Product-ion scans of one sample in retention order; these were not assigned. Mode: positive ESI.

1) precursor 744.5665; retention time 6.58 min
>50% | 292.2516 / 564.4969
15-50% | 546.4865 / 310.2622 / 280.2520 / 272.2463 / 293.2542 / 565.4976 / 364.3134 / 275.2244 / 263.2244 / 264.2562
<15% | 547.4894 / 548.4998 / 382.3254 / 348.2780 / 534.4856 / 155.1599

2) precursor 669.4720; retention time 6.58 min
>50% | 669.4714
<15% | 317.1998 / 622.0271 / 373.2280 / 337.2604 / 667.4523 / 277.2039 / 666.4957 / 318.2042 / 375.2358 / 615.4905 / 374.2320 / 613.4792 / 614.4864 / 335.2081 / 262.2409 / 227.1119 / 666.5750

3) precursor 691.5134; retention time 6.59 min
>50% | 691.5123
<15% | 689.4991 / 277.2047 / 353.2189 / 409.2511 / 139.0902 / 293.2041 / 340.2814 / 351.2449 / 339.2838 / 611.4677 / 278.2067 / 535.4299 / 229.1271 / 135.0948 / 296.2179 / 672.5219 / 335.2571

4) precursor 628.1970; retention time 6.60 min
>50% | 355.0605 / 223.0478 / 299.0493
15-50% | 277.2035 / 284.9977 / 356.0623 / 359.0174 / 371.0945 / 357.0571 / 281.0371 / 225.0278 / 611.4614
<15% | 285.9995 / 335.2444 / 266.9850 / 151.0899 / 351.2431 / 341.0071

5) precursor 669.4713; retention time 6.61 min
>50% | 669.4716
<15% | 317.1992 / 667.4564 / 373.2284 / 318.2016 / 374.2290 / 622.0239 / 375.2414 / 277.1992 / 337.2654 / 351.2467 / 613.4814 / 161.1122 / 107.0603

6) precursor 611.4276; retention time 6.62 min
>50% | 611.4283
<15% | 317.1989 / 335.2068 / 277.2078 / 318.2029 / 319.2098 / 295.2170 / 329.2365 / 349.2221 / 128.1211 / 109.0824 / 119.0635 / 123.0939 / 609.4458 / 95.0574 / 597.4442 / 151.1248 / 297.2279

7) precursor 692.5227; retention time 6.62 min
>50% | 692.5168
15-50% | 689.5016 / 690.5035
<15% | 409.2497 / 218.1737 / 293.2001 / 353.2206 / 139.0282 / 659.4188 / 93.0436 / 137.0233 / 612.4775 / 672.5103 / 351.2032 / 410.2539 / 277.2032 / 671.5463 / 575.5041

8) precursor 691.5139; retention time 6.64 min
>50% | 691.5126
15-50% | 689.5012
<15% | 218.1739 / 137.0235 / 688.4906 / 293.1988 / 353.2233 / 409.2521 / 262.2409 / 139.0257 / 407.2343 / 277.2038 / 351.2048 / 339.2775 / 575.5169 / 340.2867 / 295.2241 / 671.4990

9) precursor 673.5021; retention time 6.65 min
>50% | 673.5031
15-50% | 671.4893 / 670.4738
<15% | 377.2600 / 375.2420 / 416.3103 / 293.2002 / 319.2156 / 339.1733 / 393.3029 / 389.2694 / 671.4069 / 391.2373 / 392.2331 / 173.0970 / 391.2831 / 417.3108 / 637.4401

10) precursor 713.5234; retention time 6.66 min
>50% | 137.0236
15-50% | 713.5215
<15% | 139.0276 / 710.5228 / 136.0393 / 295.2141 / 277.2027 / 138.0266 / 697.5145 / 599.5024 / 711.5248 / 695.5134 / 265.2404 / 600.5046 / 155.0858 / 139.0904 / 121.0151 / 449.2736

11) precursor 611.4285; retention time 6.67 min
>50% | 611.4277
15-50% | 317.1999
<15% | 174.0711 / 348.2067 / 295.2138 / 277.2037 / 302.2003 / 318.2012 / 330.1959 / 319.2146 / 139.0903 / 175.0740 / 137.0735 / 263.2221 / 293.1997 / 151.0890 / 303.2045 / 312.1877

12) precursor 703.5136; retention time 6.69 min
>50% | 703.5126
<15% | 276.2559 / 701.5104 / 367.2411 / 502.4576 / 423.2647 / 700.5610 / 259.2279 / 700.5157 / 277.2553 / 244.2136 / 420.2722 / 520.4700 / 424.2717 / 340.2780 / 294.2699 / 337.2654 / 351.2442

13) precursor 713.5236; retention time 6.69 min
>50% | 137.0235
15-50% | 713.5222 / 139.0278 / 599.5000
<15% | 695.5067 / 295.2139 / 697.5088 / 138.0260 / 600.5053 / 696.5176 / 265.2401 / 139.0892 / 277.2022 / 698.5153 / 95.0584 / 449.2662 / 711.4996 / 293.1973

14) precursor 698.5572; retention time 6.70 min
>50% | 218.1739 / 276.2557
15-50% | 531.4001 / 696.5565 / 502.4575 / 491.3714 / 337.2652 / 520.4686 / 277.2595 / 244.2110 / 532.4088
<15% | 340.2753 / 259.2268 / 504.4724 / 698.5649 / 599.5004 / 219.1771 / 229.1286

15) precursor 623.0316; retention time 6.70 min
>50% | 623.0331 / 540.0049
15-50% | 558.0125 / 477.9842 / 393.9636 / 142.1383 / 475.9899
<15% | 415.9686 / 455.9816 / 293.1992 / 331.9470 / 309.1935 / 413.9826 / 541.0046 / 411.9771 / 289.9284 / 478.9833 / 333.9441

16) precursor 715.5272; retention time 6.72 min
>50% | 137.0232 / 715.5273 / 695.5117 / 713.5211
15-50% | 696.5156 / 139.0276
<15% | 599.5009 / 697.5184 / 293.2003 / 265.2402 / 277.2015 / 138.0275 / 295.2141 / 600.5069 / 698.5172 / 135.0942 / 139.0892 / 121.0161

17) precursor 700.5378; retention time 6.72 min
>50% | 276.2557
15-50% | 337.2639 / 218.1741 / 491.3692 / 502.4582 / 219.1756 / 697.5574 / 277.2588 / 520.4661 / 229.1282
<15% | 244.2129 / 265.1759 / 259.2288 / 599.5042 / 340.2745 / 600.5042 / 492.3750 / 294.2673

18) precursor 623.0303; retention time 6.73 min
>50% | 623.0308 / 540.0043
15-50% | 477.9826 / 309.1950 / 558.0132 / 293.1992 / 142.1367 / 475.9873 / 415.9639
<15% | 393.9630 / 291.1844 / 455.9862 / 331.9418 / 413.9659 / 541.0060 / 457.9760 / 125.0710 / 333.9363

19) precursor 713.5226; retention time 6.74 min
>50% | 137.0234 / 695.5105 / 713.5219
15-50% | 696.5142
<15% | 599.5016 / 265.2405 / 697.5188 / 138.0264 / 293.2001 / 600.5056 / 295.2139 / 277.2034 / 95.0592 / 711.5638 / 121.0780 / 109.0765 / 149.1110 / 123.0934

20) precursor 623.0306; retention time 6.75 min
>50% | 623.0320 / 540.0052
15-50% | 477.9839 / 558.0135 / 142.1370 / 393.9651
<15% | 475.9895 / 415.9651 / 541.0056 / 455.9842 / 413.9695 / 309.1928 / 293.1981 / 395.9630 / 289.9310 / 351.9515 / 457.9813 / 151.0909

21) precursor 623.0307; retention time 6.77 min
>50% | 623.0312 / 540.0030
15-50% | 309.1963 / 477.9828 / 558.0140 / 142.1378 / 393.9625 / 291.1822 / 413.9691
<15% | 475.9898 / 331.9465 / 415.9669 / 455.9796 / 541.0120 / 306.1947 / 289.9283 / 287.9323 / 290.9151

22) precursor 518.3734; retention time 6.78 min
>50% | 361.1850
15-50% | 417.2482 / 305.1189 / 473.3120 / 362.1872
<15% | 418.2537 / 474.3123 / 249.0522 / 306.1272 / 419.2583

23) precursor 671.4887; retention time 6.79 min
>50% | 671.4860
15-50% | 669.4751 / 317.1983
<15% | 339.2780 / 277.2043 / 668.4806 / 575.4981 / 351.2433 / 389.2647 / 340.2840 / 357.1987 / 139.0894 / 337.2661 / 370.2292 / 177.1079 / 623.0312 / 335.2159 / 615.5016

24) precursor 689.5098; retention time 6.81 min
>50% | 295.2145 / 277.2045 / 139.0898
15-50% | 407.2496 / 389.2340 / 293.2001 / 180.1195 / 390.2393 / 296.2176 / 687.4832 / 575.5015 / 541.4567 / 81.0421
<15% | 278.2067 / 671.5109 / 223.1293 / 559.4700 / 371.2280

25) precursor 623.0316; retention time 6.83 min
>50% | 623.0323 / 540.0035
15-50% | 477.9856 / 558.0143 / 475.9852 / 455.9813
<15% | 393.9650 / 413.9689 / 351.9534 / 415.9664 / 541.0093 / 289.9325 / 331.9445 / 478.9890 / 142.1373 / 269.9232 / 395.9578 / 291.9298

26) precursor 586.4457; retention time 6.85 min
>50% | 586.4455
<15% | 568.4362 / 569.4359 / 550.4210 / 306.1939 / 570.4478

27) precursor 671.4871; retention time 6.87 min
>50% | 671.4881
<15% | 335.2087 / 669.4670 / 339.2794 / 337.2633 / 389.2719 / 561.3710 / 313.2606 / 615.4992 / 351.2463 / 338.2629 / 149.1127 / 360.2797 / 391.2392 / 277.2029 / 559.3928 / 575.5082 / 229.1283

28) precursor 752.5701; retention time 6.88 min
>50% | 276.2559
15-50% | 554.4921 / 277.2588 / 572.5019
<15% | 259.2285 / 555.4951 / 294.2667 / 392.3107 / 734.5584 / 573.5063 / 556.5015 / 247.2275 / 735.5663 / 278.2596 / 233.2112 / 96.0546 / 296.2446 / 133.0780

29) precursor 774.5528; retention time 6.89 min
>50% | 774.5524
<15% | 594.5444 / 403.2883 / 576.5340 / 300.2762 / 491.2529 / 771.5590 / 294.2668 / 277.2401 / 558.5186 / 595.5481 / 685.3344 / 461.1924 / 282.2621 / 277.2031 / 578.5427 / 772.5856 / 123.0934

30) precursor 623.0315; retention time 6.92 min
>50% | 623.0298 / 540.0046
15-50% | 477.9828 / 558.0150
<15% | 393.9650 / 475.9909 / 291.1820 / 415.9651 / 455.9882 / 541.0062 / 413.9693 / 331.9423 / 329.9479 / 457.9832 / 293.1990 / 307.1777 / 349.9525 / 289.9298

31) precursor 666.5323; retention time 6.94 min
>50% | 531.4005 / 337.2649 / 491.3683
15-50% | 532.4030 / 277.2040 / 351.2430 / 613.4828 / 492.3719 / 109.0770 / 338.2675
<15% | 149.1107 / 335.2091 / 229.1286 / 622.0323 / 161.1119 / 269.1600 / 123.0941 / 263.2245

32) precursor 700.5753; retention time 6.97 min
>50% | 493.3847 / 339.2791
15-50% | 229.1283 / 533.4165 / 355.0603 / 494.3914 / 262.2409 / 223.0479 / 263.2435 / 227.1104 / 359.0176 / 671.4987 / 277.2027
<15% | 615.4941 / 340.2824 / 337.2614 / 351.2418 / 299.0486

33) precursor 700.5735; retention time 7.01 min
>50% | 493.3870 / 339.2798 / 229.1276 / 355.0599 / 293.2005 / 311.1856
15-50% | 494.3933 / 265.1783 / 422.2876 / 700.5804 / 227.1116 / 340.2790 / 697.5450 / 230.1300 / 359.0229 / 299.0501 / 599.4917 / 95.0585

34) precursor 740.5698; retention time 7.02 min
>50% | 276.2567
15-50% | 542.4897 / 277.2591 / 264.2549 / 560.5021 / 543.4922 / 259.2294
<15% | 544.5090 / 380.3080 / 262.2385 / 294.2672 / 265.2581 / 147.0952 / 722.5563 / 561.5109 / 95.0591 / 101.0335 / 252.2561

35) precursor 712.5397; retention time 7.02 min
>50% | 712.5403 / 136.0393
15-50% | 599.5022 / 293.1991
<15% | 600.5027 / 139.0905 / 448.2838 / 575.5084 / 430.2744 / 263.2397 / 276.2544 / 234.1725 / 262.2420 / 277.2057 / 337.2642 / 697.5485 / 608.3903 / 137.0405

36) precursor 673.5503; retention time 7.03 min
>50% | 673.5508
15-50% | 671.4846 / 670.4789
<15% | 335.2112 / 97.0505 / 391.2379 / 388.2383 / 333.1938 / 389.2813 / 334.2049 / 121.0798 / 293.1980 / 279.2119 / 336.2187 / 123.0573 / 97.0790 / 339.2765 / 617.5109

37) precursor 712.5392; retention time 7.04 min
>50% | 136.0396 / 712.5402
15-50% | 599.5028
<15% | 293.1971 / 448.2856 / 575.5069 / 430.2751 / 234.1701 / 139.0914 / 600.5026 / 263.2237 / 295.2166 / 664.4520 / 109.0757 / 613.4802 / 137.0407 / 449.2889 / 696.4688

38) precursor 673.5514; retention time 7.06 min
>50% | 673.5519 / 671.4880
15-50% | 670.4805
<15% | 391.2408 / 335.2090 / 388.2384 / 109.0742 / 390.2377 / 337.2635 / 389.2422 / 293.2015 / 292.2156 / 333.1954 / 391.2849 / 277.2015 / 97.0494 / 95.0581 / 392.2597

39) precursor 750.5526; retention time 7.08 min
>50% | 750.5522
<15% | 496.3265

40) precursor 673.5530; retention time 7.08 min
>50% | 673.5527
15-50% | 671.4844 / 670.4810
<15% | 97.0511 / 293.1992 / 335.2092 / 109.0767 / 380.3105 / 139.0905 / 277.2007 / 123.0960 / 148.9980 / 394.2113 / 334.1971 / 392.2705

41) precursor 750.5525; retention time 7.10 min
>50% | 750.5522
<15% | 496.3242

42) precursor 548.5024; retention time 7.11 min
>50% | 276.2556
15-50% | 272.2465
<15% | 259.2293 / 121.0767 / 277.2562 / 294.2669 / 108.0556 / 127.0525 / 264.2540 / 119.0611 / 148.0984 / 260.2378 / 530.4871 / 368.3085 / 97.0768 / 161.1128 / 83.0560 / 548.4994

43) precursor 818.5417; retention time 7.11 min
>50% | 750.5516 / 751.5558
<15% | 752.5560 / 276.2583 / 816.6118 / 815.5720 / 241.0713 / 753.5656 / 815.6370 / 772.5374 / 530.4854 / 99.0546

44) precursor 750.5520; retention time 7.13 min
>50% | 750.5525
<15% | 496.3205

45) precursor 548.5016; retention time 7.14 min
>50% | 276.2553
15-50% | 277.2562
<15% | 294.2686 / 259.2286 / 135.0957 / 530.4956 / 338.3008 / 97.0411 / 108.0553 / 295.2706 / 368.3059 / 219.1924 / 272.2343 / 298.3361 / 147.0960 / 97.0814 / 93.0415 / 247.2326

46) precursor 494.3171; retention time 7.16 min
>50% | 309.0943 / 253.0288 / 365.1591
15-50% | 366.1638 / 421.2238
<15% | 254.0359 / 310.0962 / 271.0418 / 383.1718 / 327.1048 / 384.1767 / 477.2885 / 422.2356 / 147.0955 / 284.8079

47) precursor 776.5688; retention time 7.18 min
>50% | 776.5690
<15% | 355.0628 / 496.3166 / 613.4459 / 223.0475 / 774.6005 / 276.2561 / 359.0219 / 356.0577

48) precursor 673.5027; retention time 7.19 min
>50% | 673.5034
<15% | 335.2084 / 391.2389 / 671.4850 / 339.2792 / 340.2855 / 495.3896 / 336.2151 / 635.4260 / 533.3896 / 362.2968 / 313.2657 / 293.2033 / 547.4162 / 353.2484 / 547.3906 / 277.1983 / 535.4329

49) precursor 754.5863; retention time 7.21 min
>50% | 276.2559
15-50% | 556.5063 / 277.2592 / 259.2282
<15% | 574.5167 / 557.5092 / 751.5553 / 298.2637 / 394.3254 / 294.2681 / 736.5705 / 575.5222 / 752.5545 / 278.2614 / 558.5201 / 247.2279 / 737.5858 / 496.3568

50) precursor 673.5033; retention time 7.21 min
>50% | 673.5018
<15% | 335.2090 / 391.2399 / 671.4871 / 339.2773 / 119.0601 / 533.3784 / 535.4259 / 392.2443 / 336.2147 / 340.2829 / 559.3936 / 495.3970 / 560.3937 / 670.4716 / 293.1995 / 337.2630 / 313.2621

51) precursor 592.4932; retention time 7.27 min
>50% | 139.0896 / 277.2033
15-50% | 295.2154
<15% | 140.0931 / 263.2239 / 249.2072 / 278.2061 / 557.4551 / 296.2177 / 137.0736 / 121.0777 / 245.2123 / 259.1922 / 181.1035 / 95.0592 / 109.0767 / 539.4417 / 165.1082

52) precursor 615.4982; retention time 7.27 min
>50% | 615.4982 / 339.1833
15-50% | 357.1935
<15% | 613.4256 / 109.0768 / 95.0585 / 161.1133 / 189.1461 / 231.1919 / 337.2613 / 135.0923 / 227.1486 / 181.1040 / 295.2148 / 531.4028 / 597.4421 / 191.1607 / 613.4998

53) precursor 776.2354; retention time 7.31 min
>50% | 355.0613 / 299.0505
15-50% | 223.0475 / 359.0199 / 356.0598 / 371.0929 / 429.0821 / 357.0598 / 284.9982 / 281.0394
<15% | 372.0923 / 341.0063 / 285.9976 / 224.0518 / 297.0719 / 225.0262 / 360.0192 / 430.0797

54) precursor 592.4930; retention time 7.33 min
>50% | 295.2153 / 277.2035
15-50% | 296.2187
<15% | 278.2070 / 139.0891 / 137.0733 / 121.0763 / 317.1968 / 249.2050 / 589.5538 / 259.1917 / 149.1122 / 135.0929 / 279.2157 / 151.0904 / 147.0963 / 165.1067 / 109.0772

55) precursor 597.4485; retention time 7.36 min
>50% | 597.4479
<15% | 317.1979 / 318.2020 / 296.2183 / 278.2071 / 297.2234 / 277.2035 / 279.2115 / 295.2151 / 319.2057

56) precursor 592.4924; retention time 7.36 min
>50% | 295.2150 / 277.2040
15-50% | 296.2184
<15% | 278.2069 / 137.0740 / 249.2081 / 121.0776 / 259.1922 / 139.0897 / 221.1373 / 149.1118 / 151.0911 / 147.0950 / 93.0433 / 107.0604 / 317.1984 / 297.2220 / 95.0589

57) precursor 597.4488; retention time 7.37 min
>50% | 597.4482
15-50% | 317.1984
<15% | 318.2021 / 278.2073 / 296.2170 / 279.2098 / 297.2196 / 295.2137 / 277.2018 / 138.0768 / 137.0726 / 261.1359

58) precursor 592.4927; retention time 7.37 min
>50% | 295.2152 / 277.2034
15-50% | 296.2187 / 278.2068
<15% | 137.0746 / 249.2073 / 139.0904 / 589.5523 / 317.1989 / 259.1892 / 121.0777 / 151.0914 / 135.0944 / 133.0780 / 93.0441 / 147.0944 / 241.1807 / 95.0591

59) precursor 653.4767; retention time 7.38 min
>50% | 653.4754
15-50% | 317.1978
<15% | 373.2267 / 619.4282 / 337.2643 / 318.2033 / 339.1846 / 338.2680 / 620.4344 / 280.2525 / 277.2047 / 599.4995 / 615.4902 / 251.2209 / 145.0385 / 109.0760 / 95.0596 / 279.2166

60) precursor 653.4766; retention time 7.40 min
>50% | 653.4744
15-50% | 317.1985
<15% | 337.2652 / 373.2231 / 599.5024 / 318.2002 / 617.5137 / 618.5090 / 277.2038 / 338.2668 / 600.5073 / 95.0605 / 145.0388 / 620.4384 / 615.4871 / 149.1118 / 353.2695 / 282.2596

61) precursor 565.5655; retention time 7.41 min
>50% | 310.3000 / 282.2669
15-50% | 327.3264 / 299.2939 / 311.3021 / 283.2699 / 309.3147
<15% | 281.2835 / 565.5609 / 328.3310 / 300.2996 / 312.3107

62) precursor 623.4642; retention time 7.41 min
>50% | 540.0043 / 623.4626
15-50% | 477.9850 / 558.0173 / 475.9855 / 455.9836
<15% | 282.2691 / 331.9410 / 393.9576 / 351.9471 / 296.2458 / 366.2925 / 573.4800 / 541.0075 / 179.1642 / 413.9733 / 277.2045 / 294.2255

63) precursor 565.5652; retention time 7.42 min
>50% | 282.2671 / 310.3009
15-50% | 311.3029 / 327.3263 / 283.2703 / 299.2943 / 309.3153 / 281.2817
<15% | 565.5602 / 300.2970 / 137.0745 / 328.3292 / 284.2763

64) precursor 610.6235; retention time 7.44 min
>50% | 282.2668 / 310.2992
15-50% | 330.2326 / 327.3239 / 299.2917 / 565.5629 / 281.2846 / 311.3048 / 309.3181 / 328.3293
<15% | 283.2706 / 300.2961 / 295.2168 / 607.4662 / 608.4663 / 331.2319 / 566.5713 / 123.0149

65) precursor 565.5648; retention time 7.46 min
>50% | 310.3002 / 282.2671
15-50% | 299.2939 / 311.3027 / 327.3253 / 283.2691 / 281.2865
<15% | 309.3122 / 300.2996 / 565.5695 / 284.2815 / 563.3196 / 562.4736 / 171.0432 / 312.3152 / 137.0332 / 503.2581 / 223.0828

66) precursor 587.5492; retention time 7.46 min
>50% | 587.5480
<15% | 323.2257 / 305.2078 / 313.2659 / 287.2035 / 585.4606 / 121.0788 / 568.4727 / 329.1505 / 259.1915 / 306.2298

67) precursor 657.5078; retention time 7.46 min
>50% | 657.5068
15-50% | 655.4930
<15% | 335.2587 / 654.5700 / 221.1851 / 319.2138 / 373.2756 / 375.2434 / 654.4904 / 321.2273 / 377.3150 / 655.5765 / 197.0621 / 378.2935 / 121.0786 / 377.2647 / 336.2661 / 96.0641

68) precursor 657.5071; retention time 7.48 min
>50% | 657.5081
15-50% | 655.4940
<15% | 335.2600 / 375.2415 / 84.0527 / 319.2166 / 373.2802 / 339.2755 / 654.5607 / 337.2560 / 255.1020 / 378.2882 / 336.2507 / 340.2857 / 601.5071 / 124.0256 / 261.2134 / 375.2914

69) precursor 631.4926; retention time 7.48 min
>50% | 631.4917
<15% | 319.2162 / 629.4747 / 629.5410 / 355.0572 / 575.4844 / 574.4690 / 313.2606 / 223.0450 / 337.2656 / 224.0471 / 314.2623 / 320.2185 / 613.4843 / 629.3358 / 349.2225 / 97.0383 / 347.2525

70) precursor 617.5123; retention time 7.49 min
>50% | 617.5146
15-50% | 540.0089 / 339.2796 / 261.2084 / 558.0136 / 525.4637 / 599.5035 / 477.9819 / 615.5839 / 119.0618
<15% | 475.9880 / 151.1273 / 262.2131 / 335.2527 / 135.0953 / 351.9539 / 455.9846 / 163.1271

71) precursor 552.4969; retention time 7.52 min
>50% | 262.2397 / 294.2313
15-50% | 263.2430 / 250.2396 / 550.6271
<15% | 280.2521 / 139.0908 / 281.2551 / 251.2437 / 233.2131 / 121.0783 / 516.4739 / 276.2240 / 119.0610 / 245.2127 / 161.1126 / 295.2202 / 517.4891

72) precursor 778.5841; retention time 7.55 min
>50% | 778.5849
<15% | 496.3213

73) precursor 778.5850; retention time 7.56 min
>50% | 778.5849
<15% | 355.0629

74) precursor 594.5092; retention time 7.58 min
>50% | 139.0894 / 277.2041 / 295.2153
<15% | 140.0932 / 249.2073 / 265.2404 / 296.2177 / 278.2067 / 121.0770 / 559.4708 / 541.4618 / 259.1926 / 135.0942 / 181.1047 / 109.0758 / 247.2271 / 149.1122 / 165.1084

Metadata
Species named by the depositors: Several mushrooms species
Mass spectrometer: impact HD
Study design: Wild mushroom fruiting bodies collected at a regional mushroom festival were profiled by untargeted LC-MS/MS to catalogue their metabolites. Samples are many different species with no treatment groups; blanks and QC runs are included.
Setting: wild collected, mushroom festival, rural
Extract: methanol
Material: mushroom fruiting body tissue
Dataset: Mount Pisgah Mushrooms 2019 Samples
